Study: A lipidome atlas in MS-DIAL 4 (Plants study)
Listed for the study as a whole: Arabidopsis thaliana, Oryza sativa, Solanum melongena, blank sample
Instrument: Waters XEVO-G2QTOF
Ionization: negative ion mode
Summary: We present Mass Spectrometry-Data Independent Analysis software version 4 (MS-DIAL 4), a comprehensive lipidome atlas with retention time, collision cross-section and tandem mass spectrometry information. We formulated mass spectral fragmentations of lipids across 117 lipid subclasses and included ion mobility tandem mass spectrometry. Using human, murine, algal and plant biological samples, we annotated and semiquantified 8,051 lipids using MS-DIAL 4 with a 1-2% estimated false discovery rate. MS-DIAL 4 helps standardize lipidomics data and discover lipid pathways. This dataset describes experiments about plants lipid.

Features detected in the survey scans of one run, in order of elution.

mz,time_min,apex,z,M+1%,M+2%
137.014,3.02,4.6e2,-,-,-
400.147,3.02,3.7e2,-,-,-
844.514,3.02,3.2e2,-,-,-
427.179,3.02,2.3e2,-,-,-
102.932,3.02,2.7e2,-,-,-
844.543,3.03,6.6e2,-,-,-
841.553,3.03,6.2e2,-,-,-
429.181,3.03,4.1e2,-,-,-
142.883,3.03,3.2e2,-,-,-
695.451,3.03,3.1e2,-,-,-
824.483,3.03,3.0e2,-,-,-
845.532,3.03,2.8e2,-,-,-
283.254,3.03,2.5e2,-,-,-
839.494,3.03,4.9e2,-,-,-
949.486,3.03,4.2e2,-,-,-
807.507,3.03,4.2e2,-,-,-
832.540,3.03,4.1e2,-,-,-
195.815,3.03,5.1e2,-,-,-
826.502,3.04,4.2e2,-,-,-
622.395,3.04,3.1e2,-,-,-
315.830,3.04,2.3e2,-,-,-
429.325,3.04,6.9e2,-,-,-
320.717,3.04,2.9e2,-,-,-
806.528,3.05,5.4e2,-,-,-
635.393,3.05,3.4e2,-,-,-
838.535,3.05,3.3e2,-,-,-
597.376,3.05,3.2e2,-,-,-
419.292,3.05,4.9e2,-,-,-
832.528,3.05,4.6e2,-,-,-
430.325,3.05,3.5e2,-,-,-
857.536,3.05,3.5e2,-,-,-
998.569,3.05,2.9e2,-,-,-
134.036,3.05,2.8e2,-,-,-
134.894,3.05,2.5e2,-,-,-
884.573,3.06,5.3e2,-,-,-
948.614,3.06,4.2e2,-,-,-
106.042,3.06,6.0e2,-,-,-
116.929,3.06,3.5e2,-,-,-
931.608,3.06,3.7e2,-,-,-
106.038,3.07,2.4e2,-,-,-
728.465,3.07,2.4e2,-,-,-
833.527,3.07,3.8e2,-,-,-
838.523,3.07,3.6e2,-,-,-
123.057,3.08,3.6e2,-,-,-
991.587,3.08,2.9e2,-,-,-
322.717,3.08,2.9e2,-,-,-
885.557,3.08,2.8e2,-,-,-
840.538,3.08,5.5e2,1,41,-
975.585,3.08,4.7e2,-,-,-
645.417,3.10,6.0e2,-,-,-
136.051,3.10,4.2e2,-,-,-
959.479,3.10,3.9e2,-,-,-
965.559,3.10,2.4e2,-,-,-
221.840,3.10,6.5e2,-,-,-
195.812,3.10,5.7e2,-,-,-
956.516,3.11,6.4e2,1,49,-
737.441,3.11,5.3e2,-,-,-
822.534,3.11,3.9e2,-,-,-
823.473,3.11,3.3e2,-,-,-
943.506,3.11,3.1e2,-,-,-
148.052,3.11,2.9e2,-,-,-
832.540,3.13,4.0e2,-,-,-
693.453,3.13,2.6e2,-,-,-
820.533,3.14,5.5e2,-,-,-
824.534,3.14,4.9e2,-,-,-
958.476,3.14,3.9e2,-,-,-
973.585,3.14,3.0e2,-,-,-
102.934,3.14,2.5e2,-,-,-
219.843,3.14,5.8e2,-,-,-
1115.616,3.14,3.7e2,-,-,-
967.492,3.14,3.4e2,-,-,-
822.507,3.14,4.6e2,-,-,-
307.261,3.14,4.0e2,-,-,-
975.598,3.14,3.5e2,-,-,-
597.387,3.14,3.2e2,-,-,-
925.491,3.15,5.7e2,-,-,-
596.385,3.15,4.9e2,-,-,-
124.050,3.15,4.1e2,-,-,-
142.882,3.15,3.8e2,-,-,-
805.520,3.15,3.5e2,-,-,-
839.543,3.15,4.1e2,-,-,-
669.445,3.15,2.9e2,-,-,-
916.456,3.15,2.9e2,-,-,-
802.466,3.16,4.8e2,-,-,-
595.376,3.16,4.7e2,-,-,-
829.500,3.16,2.9e2,-,-,-
821.533,3.16,4.3e2,-,-,-
789.508,3.16,2.7e2,-,-,-
863.500,3.16,2.6e2,-,-,-
593.408,3.17,6.7e2,-,-,-
320.716,3.17,2.7e2,-,-,-
834.406,3.18,6.1e2,1,65,-
116.927,3.18,3.0e2,-,-,-
836.391,3.18,2.5e2,-,-,-
827.484,3.19,6.7e2,-,-,-
102.934,3.19,2.7e2,-,-,-
231.931,3.19,2.6e2,-,-,-
736.257,3.19,2.5e2,-,-,-
187.939,3.21,3.2e2,-,-,-
734.256,3.21,2.8e2,-,-,-
633.432,3.22,5.2e2,-,-,-
860.571,3.22,5.1e2,1,87,-
127.050,3.22,2.7e2,-,-,-
658.427,3.23,2.8e2,-,-,-
195.811,3.23,5.0e2,-,-,-
932.511,3.23,3.2e2,-,-,-
824.526,3.23,3.1e2,-,-,-
934.480,3.23,3.0e2,-,-,-
892.496,3.23,2.7e2,-,-,-
137.031,3.25,2.6e2,-,-,-
801.553,3.26,2.3e2,-,-,-
199.804,3.27,3.8e2,-,-,-
136.049,3.27,3.4e2,-,-,-
110.039,3.27,3.1e2,-,-,-
134.034,3.27,2.8e2,-,-,-
116.929,3.27,2.6e2,-,-,-
134.037,3.29,2.6e2,-,-,-
997.573,3.31,5.4e2,-,-,-
598.398,3.31,4.8e2,-,-,-
124.050,3.31,4.3e2,-,-,-
159.976,3.34,5.7e2,-,-,-
136.053,3.34,4.2e2,-,-,-
150.066,3.34,2.9e2,-,-,-
101.931,3.36,4.3e2,-,-,-
200.859,3.37,3.6e2,-,-,-
197.809,3.38,3.7e2,-,-,-
848.549,3.40,3.0e2,-,-,-
660.450,3.41,5.7e2,-,-,-
144.881,3.41,3.7e2,-,-,-
123.055,3.41,3.7e2,-,-,-
197.806,3.41,3.3e2,-,-,-
980.564,3.42,4.2e2,-,-,-
738.266,3.42,3.6e2,-,-,-
245.950,3.44,3.1e2,-,-,-
727.453,3.45,4.6e2,-,-,-
124.054,3.45,3.1e2,-,-,-
813.495,3.49,4.8e2,-,-,-
1024.565,3.49,4.1e2,-,-,-
999.582,3.49,3.4e2,-,-,-
148.050,3.49,2.4e2,-,-,-
187.941,3.50,5.0e2,-,-,-
862.581,3.54,6.3e2,-,-,-
788.487,3.54,5.8e2,-,-,-
836.545,3.62,6.9e2,-,-,-
1513.988,3.65,3.6e2,-,-,-
142.882,3.67,4.1e2,-,-,-
718.474,3.67,2.4e2,-,-,-
669.442,3.70,4.4e2,-,-,-
860.545,3.80,5.2e2,-,-,-
812.506,3.82,5.9e2,-,-,-
758.497,3.85,3.0e2,-,-,-
106.043,3.89,3.3e2,-,-,-
697.484,4.02,3.1e2,-,-,-
777.563,4.05,5.4e2,-,-,-
862.564,4.10,6.1e2,-,-,-
136.055,4.10,3.4e2,-,-,-
110.040,4.10,2.4e2,-,-,-
847.557,4.13,6.8e2,-,-,-
771.529,4.13,6.6e2,1,54,-
144.879,4.13,3.0e2,-,-,-
889.562,4.14,5.0e2,-,-,-
890.584,4.14,4.3e2,-,-,-
871.554,4.14,3.4e2,-,-,-
735.525,4.17,5.8e2,-,-,-
1557.125,4.17,4.6e2,-,-,-
947.577,4.17,3.1e2,-,-,-
841.588,4.17,2.9e2,-,-,-
944.672,4.18,4.5e2,-,-,-
1474.093,4.18,4.4e2,-,-,-
806.550,4.18,4.3e2,-,-,-
812.560,4.18,3.1e2,-,-,-
861.589,4.25,3.3e2,-,-,-
1498.093,4.27,6.8e2,1,89,-
950.498,4.27,5.5e2,-,-,-
713.508,4.27,5.2e2,-,-,-
1456.034,4.27,3.9e2,-,-,-
134.036,4.32,3.7e2,-,-,-
144.880,4.34,3.8e2,-,-,-
985.502,4.34,3.6e2,-,-,-
917.574,4.34,3.4e2,-,-,-
142.882,4.34,3.3e2,-,-,-
1483.071,4.39,3.9e2,-,-,-
187.943,4.39,3.5e2,-,-,-
874.581,4.39,3.0e2,-,-,-
833.610,4.41,6.8e2,-,-,-
918.550,4.41,5.8e2,-,-,-
768.546,4.41,2.5e2,-,-,-
889.586,4.43,5.7e2,-,-,-
123.057,4.43,5.1e2,-,-,-
106.041,4.43,4.5e2,-,-,-
144.883,4.44,4.4e2,-,-,-
984.532,4.44,4.1e2,-,-,-
200.859,4.47,5.9e2,-,-,-
972.525,4.47,3.0e2,-,-,-
142.885,4.47,2.4e2,-,-,-
954.836,4.49,6.3e2,-,-,-
134.895,4.49,3.8e2,-,-,-
1053.445,4.51,6.0e2,-,-,-
1094.377,4.51,4.6e2,-,-,-
195.815,4.51,4.3e2,-,-,-
